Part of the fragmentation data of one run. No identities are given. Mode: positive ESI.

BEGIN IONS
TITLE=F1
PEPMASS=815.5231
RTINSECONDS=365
126.128 14
128.953 16
201.080 15
287.141 15
320.142 15
369.153 14
372.176 16
376.153 16
436.956 18
468.250 18
542.652 16
549.157 18
729.390 21
815.515 100
END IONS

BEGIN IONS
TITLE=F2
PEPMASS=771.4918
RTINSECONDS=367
155.065 10
199.092 9
275.904 9
289.903 10
300.928 10
332.172 8
338.334 8
344.878 8
480.945 8
495.740 9
524.060 9
588.227 8
594.282 10
771.485 100
END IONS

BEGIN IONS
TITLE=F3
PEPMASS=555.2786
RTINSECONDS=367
123.120 22
160.079 45
178.024 33
181.233 29
193.058 100
207.074 29
232.912 25
249.123 23
279.147 28
301.141 30
302.132 25
326.825 24
351.264 22
553.361 24
END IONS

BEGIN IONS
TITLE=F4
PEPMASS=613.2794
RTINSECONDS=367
217.066 50
225.100 40
274.231 55
278.160 42
286.999 56
301.147 50
301.173 41
319.145 44
335.135 100
361.957 39
400.103 44
479.144 39
497.368 45
557.213 56
END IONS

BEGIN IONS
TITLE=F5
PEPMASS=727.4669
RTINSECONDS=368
169.083 6
292.937 6
315.182 6
366.134 5
440.874 6
479.257 5
642.346 7
685.430 26
685.756 5
686.428 7
686.496 8
687.448 6
724.911 5
727.458 100
END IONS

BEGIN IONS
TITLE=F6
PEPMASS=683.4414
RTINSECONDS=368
171.062 7
199.098 4
271.147 5
331.171 5
391.193 4
419.219 5
439.199 6
440.202 5
495.263 6
496.269 8
551.309 7
551.339 5
597.323 11
683.433 100
END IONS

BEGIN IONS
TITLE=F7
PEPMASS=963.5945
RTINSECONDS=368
247.060 8
279.004 8
301.141 22
302.144 8
382.833 8
631.432 9
655.681 9
665.364 8
685.158 9
685.438 100
686.439 26
687.441 12
727.456 8
923.019 8
END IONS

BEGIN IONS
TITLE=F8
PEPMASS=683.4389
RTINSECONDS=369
135.913 6
143.185 7
230.123 9
283.262 6
383.145 8
440.203 11
489.300 7
495.261 14
505.792 7
515.339 7
537.504 7
598.343 7
608.382 8
683.434 100
END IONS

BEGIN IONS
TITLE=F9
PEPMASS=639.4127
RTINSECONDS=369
111.038 4
151.152 5
156.088 5
161.012 5
172.065 5
271.150 6
287.163 4
319.391 4
331.182 5
451.473 5
539.240 4
553.292 10
595.330 5
639.405 100
END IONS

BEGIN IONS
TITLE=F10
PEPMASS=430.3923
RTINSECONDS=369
154.936 16
198.127 16
218.988 17
219.996 15
241.863 14
266.073 13
271.161 13
293.073 14
298.072 12
311.295 100
312.304 21
324.318 12
325.326 13
380.970 15
END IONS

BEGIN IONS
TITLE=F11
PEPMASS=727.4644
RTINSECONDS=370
262.053 19
279.872 18
285.837 19
324.885 17
345.162 17
369.107 16
400.183 17
433.725 21
682.102 17
685.431 100
686.435 87
687.419 26
687.437 18
727.455 75
END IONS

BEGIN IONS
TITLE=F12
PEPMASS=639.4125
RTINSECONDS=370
128.037 6
155.065 6
157.046 7
185.082 6
199.094 6
215.091 7
271.157 4
301.131 5
347.174 5
371.168 5
375.190 5
391.204 5
554.297 5
639.406 100
END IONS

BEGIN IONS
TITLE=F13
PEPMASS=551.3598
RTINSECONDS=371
107.962 6
127.038 8
156.070 7
168.941 7
207.071 7
225.076 8
227.982 8
243.114 8
397.972 8
447.001 7
456.694 7
465.243 11
477.446 7
551.355 100
END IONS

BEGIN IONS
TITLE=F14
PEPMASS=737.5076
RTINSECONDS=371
129.993 12
133.065 11
134.991 15
266.979 13
283.148 10
310.848 11
376.083 9
376.137 13
407.181 9
412.815 13
417.751 10
519.414 11
735.844 11
737.502 100
END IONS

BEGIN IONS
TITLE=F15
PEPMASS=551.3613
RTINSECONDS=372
46.986 5
111.045 5
156.072 7
165.941 6
188.067 6
224.014 5
304.852 5
344.139 5
404.891 5
405.111 5
465.238 8
486.803 5
549.740 5
551.354 100
END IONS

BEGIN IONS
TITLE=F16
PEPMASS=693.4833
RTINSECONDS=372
139.068 89
159.071 96
245.083 75
257.060 100
328.287 84
428.839 85
437.871 84
444.841 76
467.806 73
500.123 89
510.944 80
521.970 85
543.598 73
565.645 73
END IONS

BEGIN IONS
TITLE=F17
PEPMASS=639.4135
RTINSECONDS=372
134.098 24
155.065 27
191.152 28
207.907 23
215.088 24
284.255 20
363.135 21
420.179 22
439.205 27
439.927 23
499.807 26
552.960 23
568.142 21
639.409 100
END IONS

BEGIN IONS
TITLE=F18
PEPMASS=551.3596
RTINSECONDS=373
117.959 12
156.076 7
171.059 7
174.084 8
192.053 10
194.052 9
199.094 8
200.107 12
213.172 11
222.109 9
224.014 8
315.660 8
493.832 9
551.359 100
END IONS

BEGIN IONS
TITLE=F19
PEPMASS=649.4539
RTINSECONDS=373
96.102 14
142.049 13
161.040 13
180.868 11
200.152 11
222.890 10
261.953 11
315.193 18
322.328 10
406.266 9
466.202 10
489.216 11
507.494 11
649.457 100
END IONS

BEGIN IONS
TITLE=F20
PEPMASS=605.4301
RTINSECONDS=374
236.865 8
250.818 7
315.189 18
316.191 10
316.222 8
318.882 7
327.181 6
337.203 6
337.240 7
376.349 8
437.231 6
454.684 8
603.560 6
605.426 100
END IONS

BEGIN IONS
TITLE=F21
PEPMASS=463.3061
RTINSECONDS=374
98.110 16
127.039 12
207.176 13
255.964 14
282.887 14
314.865 12
315.194 20
347.166 13
348.888 13
353.247 14
377.192 13
403.103 12
461.380 12
463.301 100
END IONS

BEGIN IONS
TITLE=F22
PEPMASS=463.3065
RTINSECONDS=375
111.041 13
141.049 14
179.149 14
185.147 12
187.028 11
215.097 20
230.734 13
284.882 14
289.165 11
377.192 14
415.902 12
419.180 12
443.034 11
463.303 100
END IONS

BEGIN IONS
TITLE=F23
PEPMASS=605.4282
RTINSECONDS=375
65.911 10
156.040 10
193.950 11
196.913 11
267.005 10
331.222 11
371.243 11
402.483 14
435.168 11
467.776 12
473.272 13
474.073 11
603.418 11
605.422 100
END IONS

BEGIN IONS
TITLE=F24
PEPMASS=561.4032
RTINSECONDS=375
123.120 8
212.147 11
227.258 8
246.122 8
266.212 7
317.139 9
332.897 8
368.946 10
371.155 13
382.809 8
404.670 8
542.369 9
550.361 8
561.395 100
END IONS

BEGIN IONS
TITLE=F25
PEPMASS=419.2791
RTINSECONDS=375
138.871 18
151.115 15
155.062 16
188.107 20
226.874 15
229.137 15
251.866 16
275.135 18
295.012 14
346.687 14
362.271 15
403.051 15
416.210 14
419.275 100
END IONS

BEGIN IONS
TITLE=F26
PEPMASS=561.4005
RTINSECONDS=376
181.871 7
224.142 7
246.866 6
249.129 7
253.083 8
255.213 7
273.032 9
333.697 6
344.117 6
415.942 9
487.914 7
531.169 8
559.367 6
561.398 100
END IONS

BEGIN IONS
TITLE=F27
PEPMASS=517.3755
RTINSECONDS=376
120.071 9
230.012 10
284.191 9
286.898 10
288.924 12
344.963 9
349.182 8
390.185 12
408.097 11
430.266 9
481.338 9
498.678 10
504.240 10
517.374 100
END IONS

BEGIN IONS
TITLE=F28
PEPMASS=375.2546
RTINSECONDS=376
96.086 25
102.087 30
131.116 20
133.061 31
174.073 30
221.010 20
238.227 22
262.101 26
302.206 28
312.302 21
321.193 27
369.374 24
373.175 34
375.249 100
END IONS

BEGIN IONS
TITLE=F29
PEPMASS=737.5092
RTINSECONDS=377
215.070 16
246.913 19
282.078 17
322.943 17
375.188 19
387.183 21
408.821 21
415.894 21
468.788 17
491.844 18
595.563 18
725.579 17
735.429 23
737.504 100
END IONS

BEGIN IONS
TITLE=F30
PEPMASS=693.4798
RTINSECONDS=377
198.915 12
201.950 13
214.968 12
238.145 12
292.855 12
293.141 12
354.285 12
447.056 12
448.252 14
496.258 16
515.208 14
583.617 16
603.061 16
693.477 100
END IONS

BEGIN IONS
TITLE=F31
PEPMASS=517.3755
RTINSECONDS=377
142.901 15
146.890 13
183.143 12
204.170 14
219.170 12
295.939 14
296.895 10
340.842 11
365.985 15
388.328 11
404.498 12
443.285 16
513.804 12
517.370 100
END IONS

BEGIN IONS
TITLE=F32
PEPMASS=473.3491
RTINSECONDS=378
123.122 13
131.002 11
146.095 9
148.123 14
186.093 11
186.150 9
205.775 8
225.109 10
249.176 10
264.025 9
284.191 9
315.179 9
458.878 11
473.345 100
END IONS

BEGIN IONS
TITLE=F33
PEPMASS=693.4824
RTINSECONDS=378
220.797 14
235.068 17
350.038 14
350.250 16
435.181 26
445.442 16
454.031 14
518.788 17
535.176 18
543.853 18
571.263 15
599.567 17
626.197 19
693.475 100
END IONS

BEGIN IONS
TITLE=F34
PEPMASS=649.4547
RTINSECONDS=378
130.948 7
215.266 8
236.119 7
259.193 9
267.122 8
283.875 9
287.057 7
297.073 9
322.182 8
340.211 9
411.267 8
569.025 7
626.356 7
649.445 100
END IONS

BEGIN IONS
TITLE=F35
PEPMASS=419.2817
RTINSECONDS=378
102.095 41
155.052 39
177.170 45
188.993 43
195.116 38
214.036 37
230.942 34
253.147 45
309.145 33
311.181 38
355.184 35
371.243 40
416.450 35
419.282 100
END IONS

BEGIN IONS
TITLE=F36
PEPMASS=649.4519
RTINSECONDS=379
194.216 15
205.144 13
335.175 15
344.941 16
379.197 14
380.197 13
411.094 13
425.811 16
447.806 13
484.242 17
528.265 12
632.313 14
646.495 12
649.447 100
END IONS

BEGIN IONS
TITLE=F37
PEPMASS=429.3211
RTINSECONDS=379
169.024 16
175.123 16
205.127 11
210.077 12
227.030 12
246.216 11
252.891 11
267.161 12
268.174 12
280.156 12
281.841 12
311.364 13
374.079 12
429.320 100
END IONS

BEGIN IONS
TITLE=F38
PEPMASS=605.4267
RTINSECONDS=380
224.918 4
250.189 4
258.953 6
274.089 4
314.875 5
337.105 4
342.878 5
343.191 4
446.346 5
447.410 5
528.752 5
555.922 4
564.434 4
605.423 100
END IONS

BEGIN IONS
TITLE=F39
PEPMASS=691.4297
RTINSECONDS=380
146.093 17
160.076 100
161.078 19
174.092 61
175.092 12
605.427 6
634.365 31
635.371 24
636.370 7
648.377 17
649.376 21
660.386 9
661.379 8
662.386 8
END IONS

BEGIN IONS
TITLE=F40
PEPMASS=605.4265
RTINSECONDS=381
90.978 13
192.158 13
198.899 13
266.970 14
297.194 14
337.950 14
382.923 16
394.751 14
394.834 13
423.117 12
427.151 17
485.460 13
603.351 17
605.422 100
END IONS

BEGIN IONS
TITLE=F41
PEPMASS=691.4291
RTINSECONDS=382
132.082 16
146.096 14
160.077 100
161.080 14
174.093 91
175.094 26
428.198 13
577.259 10
634.363 42
635.368 31
648.367 26
649.377 11
660.379 30
661.378 26
END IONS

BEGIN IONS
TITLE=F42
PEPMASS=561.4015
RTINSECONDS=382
163.148 21
179.077 27
185.133 24
189.168 20
220.933 17
245.158 18
337.109 22
380.066 17
426.502 16
435.235 23
478.186 17
496.037 18
559.358 18
561.396 100
END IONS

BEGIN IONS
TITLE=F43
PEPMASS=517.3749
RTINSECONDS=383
145.056 15
198.133 21
202.108 11
290.717 12
301.156 11
306.171 13
320.911 12
321.714 11
369.352 12
433.157 12
446.287 13
471.257 17
511.984 13
517.371 100
END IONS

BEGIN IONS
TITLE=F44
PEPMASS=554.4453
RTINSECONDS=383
102.074 14
102.090 14
109.098 13
124.118 13
128.110 20
227.207 15
283.261 76
284.275 18
301.301 15
340.320 100
341.319 41
368.353 17
382.930 17
469.163 15
END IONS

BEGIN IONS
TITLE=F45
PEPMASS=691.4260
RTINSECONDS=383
146.088 49
160.074 74
161.082 100
174.052 29
174.090 59
174.113 27
175.057 29
305.103 26
350.892 31
442.209 26
578.350 27
592.328 27
634.363 51
649.378 56
END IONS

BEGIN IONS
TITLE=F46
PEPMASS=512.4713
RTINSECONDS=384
190.919 42
192.995 35
237.144 45
251.967 39
255.155 54
269.025 41
311.290 100
328.312 35
331.211 46
368.351 79
368.881 35
369.354 51
459.309 36
479.811 45
END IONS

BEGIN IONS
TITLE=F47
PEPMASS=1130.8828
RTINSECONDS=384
123.120 11
158.960 11
175.136 11
312.313 11
328.318 27
330.331 13
342.152 11
361.397 11
368.345 40
369.371 13
425.187 14
468.436 100
469.450 24
751.792 16
END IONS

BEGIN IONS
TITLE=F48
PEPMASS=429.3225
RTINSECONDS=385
53.975 9
121.103 8
156.115 9
187.006 7
195.993 7
198.121 8
214.149 11
256.866 9
263.989 8
275.852 7
294.957 7
329.840 13
338.762 8
429.318 100
END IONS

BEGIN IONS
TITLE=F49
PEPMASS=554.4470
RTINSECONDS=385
102.095 100
120.122 29
141.021 29
219.191 31
235.905 27
283.261 35
306.098 27
311.290 33
338.081 29
340.323 51
341.328 72
355.087 33
380.982 30
554.443 30
END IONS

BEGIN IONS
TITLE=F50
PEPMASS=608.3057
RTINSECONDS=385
202.935 18
247.092 100
248.095 39
249.096 30
261.103 15
262.121 16
305.777 20
306.160 15
327.221 17
334.104 17
413.875 18
439.130 16
467.243 17
606.426 27
END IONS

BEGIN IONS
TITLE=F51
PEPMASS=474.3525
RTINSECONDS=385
145.111 81
163.153 81
184.898 85
195.867 98
221.887 79
246.200 98
270.971 93
291.124 85
309.211 87
331.211 96
343.822 85
405.157 100
457.336 81
471.315 77
END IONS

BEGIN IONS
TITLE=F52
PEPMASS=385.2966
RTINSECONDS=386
109.069 100
121.068 71
149.130 97
202.958 68
206.981 69
228.003 71
293.145 76
308.974 76
309.203 93
309.236 78
311.153 69
329.096 68
332.774 66
382.284 76
END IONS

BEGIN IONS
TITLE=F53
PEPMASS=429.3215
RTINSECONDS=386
90.975 34
131.046 26
138.129 29
167.985 26
198.935 24
209.869 27
214.146 27
243.156 22
283.115 24
311.293 32
338.180 38
415.204 26
427.295 31
429.316 100
END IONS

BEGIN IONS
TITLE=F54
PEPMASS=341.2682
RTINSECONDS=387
149.072 26
169.032 29
177.069 29
192.920 27
213.108 26
219.032 43
239.165 20
280.062 35
290.842 26
310.129 34
311.297 32
313.165 26
329.063 41
341.268 100
END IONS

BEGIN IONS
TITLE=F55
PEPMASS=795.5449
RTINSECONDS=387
138.094 18
209.037 18
259.164 19
279.154 19
297.224 17
309.198 19
355.657 22
382.868 21
385.177 21
520.857 18
527.140 20
547.224 20
656.447 19
795.541 100
END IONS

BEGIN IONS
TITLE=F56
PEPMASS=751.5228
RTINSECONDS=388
259.123 9
267.194 9
324.221 10
341.192 8
356.284 9
362.764 10
385.251 11
456.145 9
545.368 8
619.036 9
631.638 10
703.449 9
709.391 10
751.513 100
END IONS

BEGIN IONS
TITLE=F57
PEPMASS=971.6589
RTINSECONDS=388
236.159 10
236.912 10
293.216 11
306.279 10
309.206 14
311.259 24
344.220 11
567.242 11
570.869 11
630.943 11
670.158 14
685.427 100
686.440 47
687.437 21
END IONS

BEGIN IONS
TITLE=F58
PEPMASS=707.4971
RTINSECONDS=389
184.900 5
297.230 5
355.789 5
372.802 5
376.311 5
379.209 5
388.956 5
495.253 7
581.734 6
627.832 6
665.606 5
679.906 5
703.570 5
707.490 100
END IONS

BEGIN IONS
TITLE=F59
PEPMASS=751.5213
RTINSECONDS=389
161.095 73
321.051 75
368.350 68
388.301 82
413.260 67
444.111 72
518.806 73
582.358 92
612.030 67
664.328 62
665.345 62
685.434 100
708.722 72
749.301 68
END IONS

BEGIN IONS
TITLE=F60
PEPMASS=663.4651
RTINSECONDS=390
251.049 11
305.767 6
383.135 25
384.144 8
439.205 21
440.208 11
495.266 43
496.267 11
551.329 27
552.336 15
553.324 6
607.374 9
608.393 7
663.462 100
END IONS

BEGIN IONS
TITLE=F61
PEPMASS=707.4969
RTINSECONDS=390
62.932 14
158.963 12
199.101 14
316.229 11
320.965 17
368.354 13
421.265 14
468.198 12
479.292 12
495.257 15
496.192 11
496.263 13
499.309 12
707.490 100
END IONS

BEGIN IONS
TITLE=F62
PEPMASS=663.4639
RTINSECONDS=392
269.068 8
327.081 27
383.141 27
384.141 17
439.207 37
440.209 27
487.866 10
495.267 48
496.266 34
497.273 9
551.327 37
552.337 15
607.394 14
663.465 100
END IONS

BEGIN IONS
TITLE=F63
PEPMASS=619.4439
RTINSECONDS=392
117.089 4
285.777 6
322.279 7
323.176 4
326.145 4
341.251 4
375.713 5
437.238 5
454.430 4
552.263 4
557.120 5
588.348 5
611.414 5
619.436 100
END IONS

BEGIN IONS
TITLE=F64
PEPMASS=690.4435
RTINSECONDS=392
142.110 10
145.094 13
146.090 11
159.091 13
173.109 100
174.110 26
329.105 11
633.389 27
634.378 16
647.395 22
648.398 18
659.391 17
686.434 14
687.446 14
END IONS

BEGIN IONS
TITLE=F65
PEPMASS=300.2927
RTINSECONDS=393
71.069 56
103.060 64
106.064 53
108.044 90
109.100 93
136.049 54
169.062 100
170.064 56
209.160 66
242.093 96
267.005 58
283.270 72
296.895 64
298.148 56
END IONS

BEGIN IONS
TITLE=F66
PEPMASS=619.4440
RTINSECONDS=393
95.954 11
107.048 11
194.935 9
202.890 9
247.786 9
254.009 11
322.270 100
323.274 19
325.201 11
355.203 11
360.331 9
517.135 9
571.797 9
619.443 82
END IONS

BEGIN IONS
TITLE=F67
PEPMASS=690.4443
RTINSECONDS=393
132.088 36
145.089 18
146.099 32
159.092 17
160.077 47
160.098 19
173.107 100
174.087 31
186.118 19
391.177 25
647.398 23
659.384 25
687.437 26
688.463 22
END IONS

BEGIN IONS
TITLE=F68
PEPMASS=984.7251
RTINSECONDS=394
319.124 6
322.274 13
323.286 6
339.220 6
374.876 6
495.284 6
540.660 6
623.402 6
685.436 100
685.996 6
686.231 6
686.437 61
687.440 15
689.395 6
END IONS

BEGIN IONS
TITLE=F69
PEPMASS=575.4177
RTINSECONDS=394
128.143 6
149.025 5
177.164 6
245.196 5
277.838 6
278.127 7
383.067 5
393.190 6
401.059 6
467.858 7
540.873 5
567.109 6
571.901 6
575.409 100
END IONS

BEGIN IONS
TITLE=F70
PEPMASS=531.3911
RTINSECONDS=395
115.876 4
199.025 5
249.151 4
305.158 4
312.141 5
370.235 4
374.367 5
375.188 4
382.179 4
411.691 5
430.043 4
503.981 4
509.217 4
531.386 100
END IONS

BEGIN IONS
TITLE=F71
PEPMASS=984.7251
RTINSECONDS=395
132.822 26
213.087 24
283.041 21
319.223 26
322.268 21
327.213 22
382.915 25
475.057 21
520.358 20
598.340 25
626.964 24
685.433 100
686.444 59
687.434 23
END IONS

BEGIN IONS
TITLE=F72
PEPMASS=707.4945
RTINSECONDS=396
107.048 19
284.264 18
288.934 20
309.201 19
322.374 20
382.778 21
383.131 20
465.038 19
495.288 24
497.243 21
551.379 23
705.566 20
705.973 28
707.486 100
END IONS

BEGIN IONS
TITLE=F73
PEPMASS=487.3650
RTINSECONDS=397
91.052 10
144.931 9
150.135 10
172.974 8
180.935 10
231.117 9
274.857 11
305.162 16
319.970 8
349.059 10
365.133 8
388.806 9
469.861 9
487.358 100
END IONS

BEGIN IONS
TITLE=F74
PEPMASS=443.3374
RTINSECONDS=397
113.088 7
163.143 6
183.021 8
184.892 8
191.191 10
231.238 10
261.125 7
280.172 7
319.198 7
353.180 9
354.176 7
416.080 6
426.867 7
443.335 100
END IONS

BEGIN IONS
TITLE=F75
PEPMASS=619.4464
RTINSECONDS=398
165.085 10
227.123 9
251.187 11
327.134 10
335.149 9
337.272 8
339.220 13
345.184 9
399.247 9
411.146 9
481.110 8
505.362 9
507.400 14
619.438 100
END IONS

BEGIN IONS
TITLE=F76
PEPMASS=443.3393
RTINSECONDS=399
65.924 11
131.077 11
161.012 10
170.058 14
280.078 11
296.867 11
333.805 10
344.992 11
345.665 14
353.652 11
353.689 13
354.183 11
415.244 10
443.336 100
END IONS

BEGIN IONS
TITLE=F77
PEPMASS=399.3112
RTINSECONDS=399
133.102 18
140.054 17
176.016 14
212.098 14
225.210 20
226.095 15
242.070 16
276.874 17
280.105 18
286.211 14
330.107 15
381.308 17
389.246 16
399.308 100
END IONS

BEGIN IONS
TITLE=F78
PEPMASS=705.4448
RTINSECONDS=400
174.091 23
188.108 93
189.114 47
371.129 37
480.191 39
536.257 95
537.260 27
550.272 34
592.319 33
606.333 24
648.381 100
649.382 40
662.395 36
674.400 24
END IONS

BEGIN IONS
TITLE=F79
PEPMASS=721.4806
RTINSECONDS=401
133.086 35
202.080 34
253.131 34
341.320 36
361.260 30
364.852 32
378.829 30
485.824 40
526.286 31
662.390 32
685.214 39
685.424 100
685.491 79
721.479 41
END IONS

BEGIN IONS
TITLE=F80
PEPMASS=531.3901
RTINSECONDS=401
95.086 85
141.989 92
163.102 92
169.019 87
204.817 85
221.137 81
225.109 81
263.136 88
309.120 85
353.203 92
389.262 90
403.982 88
425.105 83
487.102 100
END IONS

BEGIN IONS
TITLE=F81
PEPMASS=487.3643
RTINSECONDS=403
110.109 8
179.178 10
228.078 8
233.837 7
251.166 7
311.115 7
336.075 7
353.136 7
419.176 8
435.293 9
457.937 9
468.401 7
485.366 9
487.361 100
END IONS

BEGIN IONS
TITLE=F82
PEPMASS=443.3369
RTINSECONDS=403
95.090 14
120.921 14
134.075 13
185.084 13
246.860 13
273.967 12
295.210 13
314.812 12
319.910 11
324.010 12
327.185 11
385.388 11
441.381 11
443.333 100
END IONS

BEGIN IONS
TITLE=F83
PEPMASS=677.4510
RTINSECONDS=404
170.063 33
249.148 37
286.949 37
313.965 38
326.965 42
414.090 38
439.197 100
440.209 54
487.334 37
494.531 37
495.260 87
496.277 63
551.316 37
663.458 40
END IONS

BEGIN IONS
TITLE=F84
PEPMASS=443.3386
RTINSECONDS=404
147.127 62
169.070 77
198.021 83
203.125 89
258.069 85
273.009 83
273.203 79
278.144 87
285.091 72
354.689 85
371.193 100
383.144 75
398.377 68
424.395 64
END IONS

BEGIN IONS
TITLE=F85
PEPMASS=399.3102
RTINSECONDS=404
115.996 17
123.120 13
129.995 16
205.258 15
253.185 13
262.046 16
285.175 16
325.785 15
341.173 14
344.652 15
345.166 19
352.821 19
353.663 17
399.307 100
END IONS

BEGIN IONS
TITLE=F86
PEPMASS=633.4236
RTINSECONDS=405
190.927 86
243.118 95
273.154 60
305.151 100
385.939 71
393.249 79
400.469 60
439.801 62
473.800 81
491.270 67
544.127 66
548.294 69
551.319 60
587.426 72
END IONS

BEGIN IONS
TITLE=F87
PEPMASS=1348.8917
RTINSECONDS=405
107.966 8
273.180 7
374.306 7
383.168 6
454.849 6
466.997 6
640.280 8
685.436 100
685.507 8
685.745 6
686.434 63
687.434 19
695.243 6
1048.314 8
END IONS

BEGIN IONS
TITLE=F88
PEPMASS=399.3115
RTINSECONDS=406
68.040 20
83.931 20
182.091 18
228.899 19
230.054 19
260.874 20
264.034 36
269.139 24
293.059 18
311.322 20
329.175 19
342.041 24
397.333 19
399.311 100
END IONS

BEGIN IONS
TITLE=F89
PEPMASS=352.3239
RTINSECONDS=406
97.043 80
97.109 90
121.096 74
123.122 87
127.095 82
135.116 64
137.099 93
156.180 100
161.133 79
177.090 85
199.053 74
218.911 75
225.895 67
289.141 71
END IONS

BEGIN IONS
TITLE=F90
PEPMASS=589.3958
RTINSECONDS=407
198.994 14
250.188 22
300.145 15
301.850 13
333.798 18
358.225 22
386.932 14
391.192 18
447.195 18
447.334 18
469.404 13
530.357 14
579.374 14
589.392 100
END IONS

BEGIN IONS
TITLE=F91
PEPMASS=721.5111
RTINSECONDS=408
107.972 9
156.944 9
271.207 10
343.947 10
368.357 10
446.038 8
526.281 10
539.799 8
551.322 9
614.528 8
619.050 9
650.554 9
685.430 34
721.504 100
END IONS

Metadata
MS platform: maXis
Study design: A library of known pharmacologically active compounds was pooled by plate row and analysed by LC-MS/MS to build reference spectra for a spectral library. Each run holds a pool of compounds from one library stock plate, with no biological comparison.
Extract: methanol
Dose: 10 µM
Run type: standard
Project: NIH Pharmacologically Active Library
Repository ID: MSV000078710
